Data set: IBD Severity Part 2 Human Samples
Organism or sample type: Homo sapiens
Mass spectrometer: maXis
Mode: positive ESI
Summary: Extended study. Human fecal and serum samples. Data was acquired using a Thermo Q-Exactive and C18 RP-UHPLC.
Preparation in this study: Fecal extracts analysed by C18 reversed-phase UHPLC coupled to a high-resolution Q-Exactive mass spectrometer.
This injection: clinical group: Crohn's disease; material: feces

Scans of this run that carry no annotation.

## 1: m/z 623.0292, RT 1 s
289.941 ... 44, 331.954 ... 65, 351.960 ... 84, 393.968 ... 137, 413.976 ... 93, 415.972 ... 105, 455.986 ... 157, 457.982 ... 62, 475.993 ... 141, 477.989 ... 328
478.981 ... 39, 540.006 ... 847, 541.006 ... 84, 558.015 ... 263, 623.032 ... 999

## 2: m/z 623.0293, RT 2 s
289.940 ... 58, 331.953 ... 72, 351.959 ... 58, 353.957 ... 48, 393.969 ... 163, 413.977 ... 101, 415.972 ... 76, 455.986 ... 149, 457.984 ... 55, 475.994 ... 170
477.990 ... 338, 478.993 ... 40, 540.006 ... 867, 541.008 ... 115, 558.018 ... 320, 623.032 ... 999

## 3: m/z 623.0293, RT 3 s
289.943 ... 63, 331.953 ... 58, 351.958 ... 57, 353.956 ... 36, 393.971 ... 154, 413.977 ... 86, 415.972 ... 131, 455.985 ... 158, 457.983 ... 43, 475.992 ... 186
477.989 ... 299, 540.005 ... 855, 541.009 ... 86, 558.017 ... 226, 623.032 ... 999

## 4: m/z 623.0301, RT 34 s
143.069 ... 66, 331.954 ... 75, 351.961 ... 69, 353.953 ... 39, 393.968 ... 174, 395.963 ... 41, 413.975 ... 109, 415.976 ... 86, 455.987 ... 144, 457.984 ... 50
475.992 ... 162, 477.989 ... 275, 540.005 ... 826, 541.008 ... 86, 558.018 ... 270, 623.031 ... 999

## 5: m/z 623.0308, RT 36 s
143.069 ... 52, 289.943 ... 53, 331.953 ... 79, 351.963 ... 57, 393.970 ... 125, 413.976 ... 119, 415.971 ... 108, 455.988 ... 165, 457.981 ... 53, 475.995 ... 190
477.989 ... 299, 540.005 ... 848, 541.007 ... 71, 558.016 ... 307, 559.016 ... 46, 623.033 ... 999

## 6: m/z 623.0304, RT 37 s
289.945 ... 53, 291.938 ... 56, 331.955 ... 63, 351.961 ... 65, 373.963 ... 40, 393.969 ... 211, 413.975 ... 90, 415.970 ... 114, 455.987 ... 152, 457.984 ... 50
475.993 ... 199, 477.987 ... 375, 540.006 ... 999, 541.006 ... 94, 558.016 ... 313, 623.033 ... 964

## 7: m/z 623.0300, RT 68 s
331.955 ... 95, 333.947 ... 41, 351.960 ... 39, 393.970 ... 153, 395.966 ... 44, 413.976 ... 113, 415.972 ... 95, 455.984 ... 126, 457.986 ... 57, 475.992 ... 155
477.989 ... 323, 540.005 ... 805, 541.003 ... 78, 558.017 ... 265, 559.020 ... 39, 623.030 ... 999

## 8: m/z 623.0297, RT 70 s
289.943 ... 50, 331.953 ... 58, 351.960 ... 49, 393.970 ... 133, 413.975 ... 69, 415.973 ... 105, 455.985 ... 154, 457.980 ... 59, 475.994 ... 188, 477.988 ... 298
478.988 ... 38, 540.006 ... 828, 541.010 ... 106, 558.015 ... 306, 623.030 ... 999

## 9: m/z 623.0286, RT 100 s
125.990 ... 54, 287.947 ... 41, 289.943 ... 58, 331.953 ... 69, 333.945 ... 47, 351.958 ... 55, 353.951 ... 47, 393.972 ... 153, 413.976 ... 104, 415.973 ... 118
455.989 ... 169, 457.981 ... 50, 475.994 ... 216, 477.988 ... 381, 478.995 ... 60, 540.005 ... 953, 541.009 ... 116, 558.017 ... 301, 623.031 ... 999

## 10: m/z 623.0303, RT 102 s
329.962 ... 37, 331.951 ... 65, 351.958 ... 67, 393.969 ... 188, 413.979 ... 70, 415.974 ... 75, 455.988 ... 152, 457.987 ... 45, 475.991 ... 161, 477.987 ... 318
478.987 ... 50, 540.006 ... 822, 541.012 ... 78, 558.016 ... 296, 559.023 ... 39, 623.031 ... 999

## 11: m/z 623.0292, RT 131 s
269.938 ... 38, 289.944 ... 47, 291.938 ... 56, 329.956 ... 45, 331.951 ... 85, 351.959 ... 49, 353.955 ... 48, 393.969 ... 158, 395.965 ... 41, 411.983 ... 50
413.975 ... 136, 415.971 ... 116, 455.984 ... 145, 457.984 ... 67, 475.993 ... 196, 477.990 ... 291, 478.989 ... 45, 540.005 ... 999, 541.010 ... 110, 558.015 ... 317
602.031 ... 51, 623.031 ... 982

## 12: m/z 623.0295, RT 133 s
331.950 ... 60, 351.958 ... 61, 393.970 ... 176, 413.978 ... 67, 415.970 ... 88, 455.985 ... 147, 457.982 ... 45, 475.993 ... 117, 477.990 ... 297, 478.995 ... 43
540.006 ... 776, 541.012 ... 67, 558.016 ... 256, 623.031 ... 999

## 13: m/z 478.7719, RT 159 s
70.064 ... 195, 72.080 ... 43, 74.060 ... 42, 86.096 ... 46, 129.101 ... 374, 130.106 ... 65, 183.147 ... 45, 198.122 ... 81, 199.106 ... 95, 217.118 ... 999
218.119 ... 165, 226.117 ... 267, 227.122 ... 43, 228.168 ... 53, 297.194 ... 54, 311.190 ... 70, 325.185 ... 309, 326.189 ... 67, 356.188 ... 82, 361.716 ... 61
394.210 ... 72, 412.217 ... 67

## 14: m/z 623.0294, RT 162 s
309.171 ... 48, 331.951 ... 74, 351.958 ... 61, 393.968 ... 119, 413.978 ... 54, 415.971 ... 97, 455.986 ... 122, 457.986 ... 49, 475.993 ... 140, 477.988 ... 252
540.004 ... 800, 541.009 ... 90, 558.019 ... 219, 623.033 ... 999

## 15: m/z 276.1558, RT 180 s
84.079 ... 43, 84.958 ... 47, 93.069 ... 60, 98.059 ... 59, 103.053 ... 90, 114.101 ... 50, 120.079 ... 999, 131.127 ... 192, 144.094 ... 42, 157.103 ... 81
172.073 ... 44, 197.098 ... 44, 199.114 ... 54, 207.081 ... 66, 219.079 ... 88, 227.077 ... 41, 235.072 ... 167, 237.092 ... 88, 247.075 ... 43, 263.070 ... 138
265.086 ... 337, 266.085 ... 77

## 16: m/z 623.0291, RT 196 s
289.942 ... 76, 290.928 ... 42, 331.953 ... 67, 351.961 ... 47, 353.955 ... 45, 393.971 ... 185, 413.976 ... 131, 415.971 ... 104, 455.987 ... 108, 457.983 ... 57
475.994 ... 192, 477.989 ... 258, 540.005 ... 815, 541.008 ... 88, 558.016 ... 306, 623.032 ... 999

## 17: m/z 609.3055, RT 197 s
72.079 ... 58, 86.095 ... 48, 101.072 ... 44, 102.053 ... 53, 129.100 ... 69, 136.074 ... 45, 181.019 ... 58, 201.125 ... 69, 203.116 ... 44, 215.140 ... 44
229.115 ... 46, 229.154 ... 55, 256.094 ... 95, 285.153 ... 46, 292.096 ... 60, 303.042 ... 44, 330.142 ... 49, 337.166 ... 49, 509.235 ... 44, 515.227 ... 49
606.310 ... 53, 609.309 ... 999

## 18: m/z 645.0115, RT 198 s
116.068 ... 565, 272.121 ... 353, 327.194 ... 358, 331.161 ... 651, 343.199 ... 676, 397.175 ... 368, 417.195 ... 514, 432.198 ... 333, 441.246 ... 414, 443.249 ... 439
465.561 ... 313, 503.262 ... 378, 515.265 ... 373, 538.278 ... 449, 585.829 ... 308, 632.675 ... 338, 642.208 ... 409, 642.385 ... 721, 643.276 ... 631, 643.347 ... 308
643.378 ... 489, 645.016 ... 999

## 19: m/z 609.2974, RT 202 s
70.064 ... 56, 84.082 ... 55, 86.096 ... 106, 101.073 ... 59, 120.078 ... 79, 180.098 ... 54, 187.104 ... 73, 213.129 ... 54, 215.139 ... 53, 228.136 ... 57
237.120 ... 164, 263.095 ... 74, 284.107 ... 53, 331.133 ... 56, 403.213 ... 68, 478.196 ... 134, 528.281 ... 75, 566.296 ... 83, 567.294 ... 63, 595.280 ... 60
607.273 ... 94, 609.302 ... 999

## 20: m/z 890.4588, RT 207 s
116.067 ... 72, 129.102 ... 63, 227.103 ... 122, 231.171 ... 70, 276.134 ... 142, 333.153 ... 61, 340.261 ... 59, 341.190 ... 75, 360.208 ... 52, 406.216 ... 75
434.195 ... 248, 435.208 ... 84, 457.263 ... 999, 458.267 ... 299, 498.266 ... 63, 531.269 ... 52, 597.333 ... 61, 660.294 ... 81, 728.367 ... 55, 773.391 ... 118
888.497 ... 82, 890.465 ... 972

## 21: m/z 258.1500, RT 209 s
124.078 ... 68, 134.079 ... 214, 135.088 ... 101, 141.090 ... 165, 149.095 ... 61, 155.087 ... 158, 161.073 ... 96, 164.094 ... 999, 169.070 ... 73, 179.900 ... 54
210.133 ... 57, 215.099 ... 66, 226.075 ... 53, 256.129 ... 69

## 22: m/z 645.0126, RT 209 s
173.090 ... 226, 318.178 ... 192, 446.233 ... 242, 486.527 ... 204, 528.235 ... 188, 595.031 ... 182, 627.342 ... 201, 642.254 ... 185, 645.021 ... 999

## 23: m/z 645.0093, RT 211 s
143.105 ... 457, 233.167 ... 412, 297.129 ... 361, 478.205 ... 322, 600.281 ... 333, 642.326 ... 395, 643.266 ... 695, 645.012 ... 999

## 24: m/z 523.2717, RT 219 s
86.094 ... 312, 87.100 ... 83, 89.057 ... 75, 180.099 ... 216, 182.082 ... 85, 199.180 ... 459, 215.138 ... 115, 227.175 ... 999, 228.178 ... 219, 229.157 ... 79
295.163 ... 761, 296.168 ... 120, 303.170 ... 303, 304.171 ... 84, 340.256 ... 331, 398.141 ... 99, 400.166 ... 75, 501.727 ... 77, 520.759 ... 85, 521.274 ... 212
521.332 ... 181, 523.275 ... 566

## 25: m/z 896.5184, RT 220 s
242.146 ... 53, 341.223 ... 63, 452.252 ... 56, 467.227 ... 102, 469.280 ... 116, 484.250 ... 83, 552.318 ... 58, 569.341 ... 123, 580.311 ... 135, 581.310 ... 88
582.359 ... 79, 597.334 ... 654, 598.339 ... 133, 665.400 ... 97, 682.423 ... 156, 692.404 ... 84, 693.391 ... 490, 694.397 ... 160, 710.422 ... 999, 711.423 ... 475
712.425 ... 90, 896.524 ... 398

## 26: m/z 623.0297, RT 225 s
180.101 ... 36, 185.090 ... 42, 289.944 ... 60, 291.937 ... 58, 331.953 ... 92, 333.946 ... 34, 351.957 ... 38, 373.969 ... 34, 393.969 ... 128, 413.976 ... 74
415.973 ... 101, 455.986 ... 192, 457.985 ... 44, 475.992 ... 212, 477.989 ... 357, 540.006 ... 883, 541.005 ... 85, 558.014 ... 270, 623.033 ... 999

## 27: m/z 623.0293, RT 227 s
70.064 ... 52, 125.991 ... 47, 167.081 ... 42, 185.090 ... 42, 289.942 ... 82, 291.939 ... 52, 331.954 ... 84, 351.960 ... 89, 352.937 ... 44, 353.957 ... 43
393.970 ... 203, 413.978 ... 135, 415.971 ... 145, 455.987 ... 168, 457.984 ... 58, 475.995 ... 222, 477.988 ... 355, 540.005 ... 999, 541.004 ... 87, 558.018 ... 345
559.012 ... 49, 623.032 ... 943

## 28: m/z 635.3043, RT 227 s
110.066 ... 57, 136.076 ... 79, 159.091 ... 59, 171.111 ... 50, 180.101 ... 61, 194.115 ... 65, 211.139 ... 52, 215.135 ... 84, 229.116 ... 51, 229.152 ... 115
232.061 ... 51, 298.178 ... 60, 343.165 ... 999, 344.167 ... 250, 411.151 ... 56, 466.235 ... 87, 467.239 ... 136, 510.215 ... 79, 622.031 ... 59, 632.353 ... 87
633.339 ... 144, 635.306 ... 286

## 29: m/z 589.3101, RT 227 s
86.096 ... 66, 129.101 ... 73, 173.090 ... 85, 180.096 ... 74, 241.250 ... 49, 243.133 ... 60, 263.134 ... 52, 303.181 ... 63, 344.184 ... 64, 422.681 ... 47
477.914 ... 59, 486.249 ... 61, 560.280 ... 59, 586.298 ... 259, 586.767 ... 54, 587.231 ... 50, 587.308 ... 67, 589.313 ... 999

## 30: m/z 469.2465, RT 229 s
86.096 ... 40, 110.071 ... 36, 126.094 ... 21, 136.072 ... 24, 156.075 ... 91, 159.090 ... 33, 166.085 ... 35, 180.101 ... 77, 182.091 ... 29, 272.138 ... 23
285.162 ... 20, 343.162 ... 192, 344.172 ... 999, 345.175 ... 300, 346.174 ... 37, 347.171 ... 86, 348.172 ... 32, 351.182 ... 20, 430.222 ... 21, 466.222 ... 22
466.292 ... 61, 469.248 ... 117
